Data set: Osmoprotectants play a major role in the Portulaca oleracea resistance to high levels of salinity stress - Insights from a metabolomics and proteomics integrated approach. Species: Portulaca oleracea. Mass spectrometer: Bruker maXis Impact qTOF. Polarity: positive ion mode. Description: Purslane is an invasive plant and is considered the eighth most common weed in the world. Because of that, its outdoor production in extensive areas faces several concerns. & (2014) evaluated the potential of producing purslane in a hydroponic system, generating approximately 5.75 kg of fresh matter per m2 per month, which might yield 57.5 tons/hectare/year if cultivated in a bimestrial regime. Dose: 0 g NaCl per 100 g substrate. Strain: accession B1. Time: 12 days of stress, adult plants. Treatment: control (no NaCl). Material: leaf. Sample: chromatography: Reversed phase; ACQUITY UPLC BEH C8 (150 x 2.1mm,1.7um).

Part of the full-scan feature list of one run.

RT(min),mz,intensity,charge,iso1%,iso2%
3.17,756.554,2.1e5,1,42,12
3.17,914.510,3.1e3,1,55,-
3.18,778.535,1.1e4,1,53,-
3.18,794.509,2.8e3,1,46,30
3.18,762.504,1.9e3,1,71,-
3.19,740.522,1.1e4,1,53,16
3.19,485.303,2.9e3,1,32,-
3.19,409.382,2.7e3,-,-,-
3.20,431.352,4.3e4,1,32,6
3.21,465.350,2.5e3,-,-,-
3.23,692.522,2.5e3,1,40,-
3.24,805.554,4.8e3,1,33,-
3.24,601.443,1.9e3,1,39,-
3.25,872.538,2.2e3,-,-,-
3.26,966.620,1.2e4,1,38,12
3.26,451.358,3.9e3,1,38,-
3.26,491.349,2.4e3,-,-,-
3.26,981.590,2.9e3,1,58,33
3.27,782.569,1.7e5,1,47,13
3.27,791.506,5.6e3,1,55,23
3.28,965.617,2.1e4,-,-,-
3.28,960.661,1.5e4,1,55,23
3.28,770.576,5.0e3,1,60,22
3.28,490.473,4.5e3,1,47,-
3.28,940.525,2.4e3,-,-,-
3.28,405.373,2.4e3,-,-,-
3.29,775.532,1.1e4,1,49,-
3.30,804.551,8.9e3,-,-,-
3.31,810.605,3.2e3,1,50,-
3.31,788.624,2.2e3,1,52,-
3.33,820.526,2.7e3,-,-,-
3.33,805.606,2.1e3,-,-,-
3.36,817.522,1.8e4,1,52,27
3.36,801.548,4.0e4,1,49,17
3.36,796.593,2.1e4,1,56,19
3.36,465.392,4.3e3,1,48,-
3.36,443.410,3.3e3,-,-,-
3.36,617.513,2.3e3,1,48,-
3.37,915.600,7.4e3,1,61,22
3.38,910.645,5.4e3,1,49,22
3.39,481.365,2.6e3,1,37,-
3.44,732.553,2.5e3,1,43,-
3.50,941.616,1.1e4,1,58,21
3.51,936.661,6.3e3,1,50,23
3.56,738.503,3.9e3,1,45,-
3.56,760.485,2.1e3,1,56,-
3.56,716.522,2.0e4,1,52,14
3.56,455.324,3.1e3,1,41,-
3.57,454.320,6.0e3,-,-,-
3.57,438.347,2.6e3,-,-,-
3.58,416.364,8.1e3,-,-,-
3.58,417.371,6.9e3,1,37,-
3.58,415.357,4.3e3,-,-,-
3.59,329.172,2.3e3,-,-,-
3.61,630.508,3.6e3,-,-,-
3.62,758.569,1.7e5,1,48,12
3.62,780.551,1.1e4,1,46,-
3.62,651.438,7.0e3,1,34,-
3.62,635.463,3.8e3,1,48,-
3.62,916.524,3.2e3,1,51,23
3.64,848.538,2.4e3,1,56,-
3.65,796.524,2.1e3,1,57,-
3.71,742.537,6.4e3,1,50,18
3.72,968.634,6.3e3,-,-,-
3.72,778.551,5.2e3,-,-,-
3.72,942.541,2.3e3,-,-,-
3.74,962.676,6.3e3,1,64,21
3.75,969.638,2.8e3,-,-,-
3.76,967.632,1.1e4,-,-,-
3.76,489.804,2.7e3,-,-,-
3.77,784.584,1.2e5,1,50,14
3.77,806.566,6.8e3,1,54,-
3.77,793.521,5.0e3,1,58,26
3.78,777.548,8.1e3,-,-,-
3.78,772.592,4.2e3,1,54,-
3.78,471.794,2.1e3,-,-,-
3.79,787.593,4.0e3,1,22,-
3.86,906.512,1.1e4,-,-,-
3.90,819.537,5.8e3,-,-,-
3.91,929.503,9.7e3,-,-,-
3.91,803.563,1.5e4,1,49,19
3.92,798.607,7.0e3,1,58,18
3.92,945.476,3.8e3,1,66,-
3.92,820.541,3.0e3,1,58,-
3.94,907.520,5.1e4,1,74,38
3.94,930.505,8.0e3,1,59,29
3.99,381.409,3.4e3,1,31,-
4.01,421.401,2.6e3,1,41,-
4.01,897.710,2.4e3,-,-,-
4.02,430.379,6.3e4,-,-,-
4.05,772.584,2.6e3,-,-,-
4.06,485.359,4.5e3,1,37,-
4.06,454.373,3.1e3,1,26,-
4.06,431.388,1.4e5,1,29,5
4.06,468.336,1.6e4,-,-,-
4.06,469.341,1.3e4,1,34,16
4.07,429.373,7.2e4,-,-,-
4.07,445.367,1.7e4,1,40,-
4.07,452.362,9.1e3,-,-,-
4.07,881.735,5.8e3,1,72,35
4.07,501.334,3.6e3,-,-,-
4.08,453.368,9.8e3,-,-,-
4.09,734.569,2.4e3,1,54,-
4.11,803.563,1.0e4,1,49,-
4.11,798.608,6.1e3,-,-,-
4.12,819.537,4.2e3,1,75,23
4.13,816.655,8.9e3,-,-,-
4.15,838.637,1.4e4,1,57,21
4.16,817.658,4.6e3,1,37,-
4.16,740.520,2.0e3,1,61,-
4.16,854.612,4.1e3,1,57,26
4.17,718.537,9.5e3,1,53,-
4.17,518.504,7.0e3,1,38,-
4.17,637.479,5.5e3,1,43,-
4.17,632.524,5.4e3,1,52,-
4.18,653.453,9.2e3,1,43,18
4.19,943.631,2.4e3,1,65,44
4.23,918.541,3.2e3,1,66,28
4.24,760.585,1.8e5,1,43,12
4.25,798.539,2.5e3,-,-,-
4.26,782.566,1.1e4,1,56,-
4.26,850.553,2.8e3,1,63,-
4.26,493.422,2.0e3,-,-,-
4.30,429.240,5.0e3,-,-,-
4.34,964.691,2.6e3,-,-,-
4.35,969.647,5.5e3,1,56,21
4.36,965.695,2.4e3,1,47,-
4.39,774.608,3.5e3,1,61,-
4.40,779.563,8.6e3,1,59,-
4.40,795.537,4.1e3,1,52,33
4.41,787.603,4.2e4,-,-,-
4.41,808.581,5.2e3,-,-,-
4.42,413.266,8.7e3,-,-,-
4.42,944.556,2.2e3,1,55,-
4.42,457.260,2.0e3,-,-,-
4.43,786.600,7.7e4,-,-,-
4.43,788.606,1.2e4,1,24,7
4.44,744.552,4.4e3,1,45,-
4.44,288.921,3.6e3,-,-,-
4.45,809.582,3.5e3,-,-,-
4.56,445.367,2.6e3,-,-,-
4.57,800.624,3.1e3,-,-,-
4.58,414.269,3.1e3,1,31,-
4.59,821.554,3.3e3,1,58,-
4.60,805.579,6.1e3,1,49,-
4.62,533.411,2.8e3,-,-,-
4.62,517.437,2.0e3,-,-,-
4.63,701.409,1.0e4,-,-,-
4.63,852.652,2.8e3,1,55,-
4.64,680.479,1.9e4,1,48,14
4.64,685.435,8.4e3,1,58,-
4.65,663.453,4.8e4,1,48,13
4.65,702.412,5.0e3,1,53,-
4.71,774.599,3.2e3,-,-,-
4.73,591.497,3.1e3,1,47,-
4.74,629.453,2.0e4,1,40,15
4.74,613.479,1.5e4,1,47,13
4.74,608.524,1.1e4,1,49,-
4.77,284.957,2.2e3,-,-,-
4.78,415.430,2.5e3,-,-,-
4.80,415.430,2.5e3,-,-,-
4.80,471.395,2.0e3,1,45,-
4.80,455.421,2.6e3,-,-,-
4.82,639.495,6.3e3,1,44,14
4.83,655.469,8.4e3,1,50,20
4.83,634.539,5.9e3,1,46,22
4.84,441.430,1.9e3,1,38,-
4.85,463.411,4.0e3,1,42,-
4.85,423.420,3.9e3,1,36,-
4.93,427.393,3.5e3,-,-,-
4.97,483.380,2.1e3,-,-,-
4.98,429.372,1.7e4,1,34,-
5.01,920.556,6.8e3,1,51,17
5.02,800.555,5.7e3,1,41,-
5.03,762.601,4.6e5,1,40,9
5.03,852.569,5.3e3,1,63,-
5.04,784.582,2.2e4,1,48,-
5.07,469.328,3.4e3,-,-,-
5.12,471.794,2.2e3,-,-,-
5.13,383.367,2.6e3,1,36,-
5.15,866.668,2.4e4,-,-,-
5.15,868.674,4.4e3,1,26,-
5.15,844.686,1.5e4,1,66,23
5.17,867.671,1.2e4,-,-,-
5.17,882.642,5.7e3,1,60,33
5.22,788.615,4.1e4,1,53,14
5.22,810.596,3.2e3,1,43,-
5.27,409.382,2.2e3,-,-,-
5.29,427.392,4.4e3,1,33,-
5.29,489.805,3.1e3,-,-,-
5.36,294.938,3.9e3,-,-,-
5.41,631.469,1.4e4,1,43,18
5.42,615.495,1.4e4,1,40,-
5.42,610.540,9.9e3,1,42,11
5.42,465.349,2.6e3,-,-,-
5.42,444.419,2.5e3,-,-,-
5.43,313.273,3.0e3,-,-,-
5.43,802.640,2.1e3,-,-,-
5.43,337.273,2.1e3,-,-,-
5.44,807.594,4.7e3,1,54,-
5.44,449.375,3.4e3,1,34,-
5.50,569.381,6.0e3,-,-,-
5.51,547.400,8.7e3,-,-,-
5.54,570.384,2.5e3,-,-,-
5.55,397.383,1.4e4,1,39,8
5.56,814.631,2.3e3,-,-,-
5.58,642.514,2.8e3,1,33,-
5.59,636.555,6.0e3,1,48,15
5.59,381.297,2.2e3,-,-,-
5.60,641.510,5.9e3,-,-,-
5.61,657.484,6.6e3,1,39,18
5.65,413.377,2.2e3,1,41,-
5.70,586.358,2.7e3,-,-,-
5.72,880.684,4.0e3,1,52,24
5.88,657.484,4.7e3,1,50,20
5.88,932.499,3.7e3,1,62,40
5.89,641.510,4.2e3,-,-,-
5.89,636.555,3.8e3,1,52,-
5.89,908.523,1.9e3,-,-,-
5.91,983.511,2.6e3,1,89,-
5.93,915.523,1.8e4,1,86,46
5.93,931.496,5.4e3,-,-,-
5.93,937.530,2.6e3,1,74,55
5.94,893.540,1.5e5,1,72,33
5.94,892.533,4.9e4,-,-,-
5.94,960.519,3.4e3,1,86,-
5.94,907.520,2.6e3,-,-,-
6.08,601.473,2.0e3,1,49,-
6.12,301.141,2.3e3,-,-,-
6.14,607.469,2.4e3,-,-,-
6.20,850.673,3.0e3,1,79,32
6.20,790.630,2.9e3,-,-,-
6.22,452.361,2.4e3,-,-,-
6.27,451.357,3.8e3,-,-,-
6.29,633.484,8.1e3,1,46,22
6.30,612.556,4.7e3,1,44,16
6.31,617.511,6.8e3,1,49,-
6.34,894.699,8.1e3,-,-,-
6.34,910.673,2.6e3,1,66,30
6.36,895.702,4.9e3,1,38,17
6.38,872.717,4.4e3,1,56,28
6.44,602.476,3.3e3,1,48,-
6.44,585.500,3.2e3,1,60,-
6.46,580.544,4.0e3,-,-,-
6.48,601.473,6.8e3,-,-,-
6.54,748.613,2.6e3,-,-,-
6.55,749.622,7.6e3,1,52,19
6.56,789.614,9.8e3,1,56,22
6.57,805.588,2.1e4,1,60,25
6.57,784.659,8.9e3,1,67,21
6.57,788.607,3.3e3,-,-,-
6.57,804.581,3.2e3,-,-,-
6.71,659.501,4.6e3,1,42,-
6.71,643.527,3.3e3,1,54,-
6.71,638.571,2.9e3,1,63,-
6.74,523.484,4.7e3,1,46,-
6.74,539.458,6.3e3,1,42,20
6.74,483.492,4.3e3,1,41,-
6.75,500.519,1.9e3,-,-,-
6.81,427.393,6.6e3,1,36,-
6.97,489.805,4.7e3,-,-,-
6.97,471.795,3.8e3,-,-,-
6.97,531.851,2.3e3,-,-,-
7.11,457.260,1.9e3,-,-,-
7.11,1074.706,1.9e3,-,-,-
7.14,1073.703,2.2e3,-,-,-
7.14,1057.730,2.2e3,-,-,-
7.14,1052.774,1.9e3,1,78,52
7.18,585.355,6.5e3,-,-,-
7.27,294.938,3.6e3,-,-,-
7.47,868.679,2.0e3,-,-,-
7.63,337.383,3.5e3,1,25,-
7.64,414.430,2.0e3,-,-,-
7.65,419.385,3.7e3,1,37,-
7.71,489.805,3.0e3,-,-,-
7.71,471.795,2.6e3,-,-,-
7.74,661.516,2.1e3,-,-,-
8.04,310.912,1.9e3,-,-,-
8.27,790.596,3.7e3,1,50,23
8.27,768.665,3.4e3,1,56,25
8.29,789.593,6.0e3,-,-,-
8.30,773.618,2.2e3,-,-,-
8.33,871.697,2.1e3,1,45,-
8.37,870.693,2.4e3,-,-,-
8.48,799.642,2.0e3,-,-,-
8.52,489.805,2.7e3,-,-,-
8.52,471.794,2.3e3,-,-,-
8.57,819.568,3.7e3,1,74,39
8.57,798.638,3.6e3,-,-,-
8.71,806.592,2.0e3,1,53,-
8.75,805.586,3.0e3,-,-,-
8.81,669.537,2.0e3,1,48,-
8.97,489.806,2.8e3,-,-,-
8.97,471.794,2.7e3,-,-,-
9.04,489.806,2.5e3,-,-,-
9.14,607.521,1.4e4,1,52,19
9.15,587.595,3.6e3,1,30,-
9.15,552.558,2.9e3,-,-,-
9.17,591.547,9.2e3,1,51,14
9.17,551.554,6.6e3,-,-,-
9.17,568.581,3.3e3,1,57,-
9.18,586.591,6.9e3,-,-,-
9.18,748.610,4.2e3,-,-,-
9.26,747.606,5.6e3,-,-,-
9.27,787.599,8.2e3,1,56,-
9.37,803.573,8.8e3,1,67,-
9.37,782.643,9.9e3,-,-,-
9.43,872.709,3.4e3,1,56,26
9.47,783.647,6.4e3,1,43,-
9.56,448.420,2.0e3,-,-,-
9.57,489.805,2.9e3,-,-,-
9.57,471.795,2.2e3,-,-,-
9.60,442.462,6.5e3,1,32,-
9.61,365.414,4.6e3,-,-,-
9.61,463.390,1.9e3,-,-,-
9.62,447.417,6.3e3,-,-,-
9.62,366.417,1.9e3,-,-,-
9.64,425.435,3.5e3,-,-,-
9.67,501.464,6.1e3,1,44,-
9.67,517.437,4.9e3,1,35,20
9.69,648.607,3.1e3,1,59,-
9.70,669.536,3.2e3,1,43,-
9.73,886.555,4.6e3,1,32,-
9.77,885.552,5.9e3,-,-,-
9.88,489.805,2.7e3,-,-,-
9.89,471.795,2.2e3,-,-,-
10.30,471.795,2.9e3,-,-,-
10.31,489.806,2.3e3,-,-,-
10.50,489.806,3.4e3,-,-,-
10.61,803.574,2.2e3,1,66,-
10.66,284.957,2.0e3,-,-,-
11.00,837.658,4.3e3,1,60,-
11.01,832.703,1.9e3,-,-,-
11.02,853.632,3.8e3,1,63,40
11.28,489.806,2.1e3,-,-,-
11.65,546.473,3.5e3,-,-,-
11.66,529.495,7.7e3,1,46,-
11.68,545.469,8.0e3,-,-,-
11.86,470.493,2.3e3,-,-,-
12.12,875.586,2.4e3,1,32,-
12.14,870.565,2.6e3,-,-,-
12.14,910.532,1.9e3,-,-,-
12.15,871.575,2.6e5,1,61,18
12.15,874.584,1.1e4,-,-,-
12.16,893.555,4.0e3,1,68,27
12.18,909.530,2.8e3,-,-,-
12.28,787.580,3.2e3,1,65,27
12.53,489.807,1.0e4,-,-,-
12.53,471.797,6.9e3,-,-,-
12.55,895.680,4.3e3,1,68,-
12.55,913.659,3.2e3,1,40,-
12.58,890.724,1.3e4,1,64,24
12.58,911.654,9.0e3,1,63,-
12.59,864.633,3.8e3,1,70,-
12.64,536.439,4.4e3,1,51,-
12.81,489.807,3.0e3,-,-,-
12.81,471.796,2.1e3,-,-,-
13.07,773.620,5.9e3,-,-,-
13.07,772.613,3.0e3,-,-,-
13.07,981.811,2.0e3,-,-,-
13.08,789.595,1.7e4,1,60,24
13.09,768.667,1.0e4,1,64,-
13.09,788.588,4.1e3,-,-,-
13.09,774.625,3.4e3,1,44,-
13.09,749.624,2.1e3,-,-,-
13.10,750.631,5.6e3,1,67,30
13.12,980.807,2.3e3,-,-,-
13.58,457.259,2.3e3,-,-,-
13.68,913.670,1.2e4,1,66,31
13.68,557.528,7.9e3,-,-,-
13.68,897.695,7.1e3,1,67,23
13.69,892.740,2.1e4,1,63,23
13.71,573.502,8.0e3,-,-,-
13.71,558.531,3.0e3,-,-,-
13.73,296.332,2.3e3,-,-,-
13.73,698.588,3.6e3,1,55,-
13.73,574.505,3.2e3,-,-,-
13.76,719.518,2.8e3,-,-,-
13.84,599.518,2.0e3,-,-,-
13.88,300.290,2.6e3,1,34,-
14.03,498.525,2.0e3,-,-,-
14.05,812.657,3.0e3,-,-,-
14.47,471.794,2.1e3,-,-,-
14.47,489.806,1.9e3,-,-,-
14.52,1009.843,2.2e3,1,54,-
14.54,536.439,2.5e4,-,-,-
14.55,874.699,4.5e3,-,-,-
14.56,889.670,1.3e4,1,72,29
14.57,868.741,2.5e4,1,64,29
14.57,537.443,1.1e4,-,-,-
14.58,875.703,1.9e3,-,-,-
14.59,873.696,7.5e3,-,-,-
14.59,444.377,2.2e3,-,-,-
14.60,1008.839,2.8e3,-,-,-
14.61,538.446,3.2e3,-,-,-
14.65,899.712,7.8e3,1,67,28
14.66,894.756,2.5e4,1,65,23
14.66,915.686,1.3e4,1,68,36
14.67,306.142,2.2e3,-,-,-
15.39,302.306,6.0e3,1,27,-
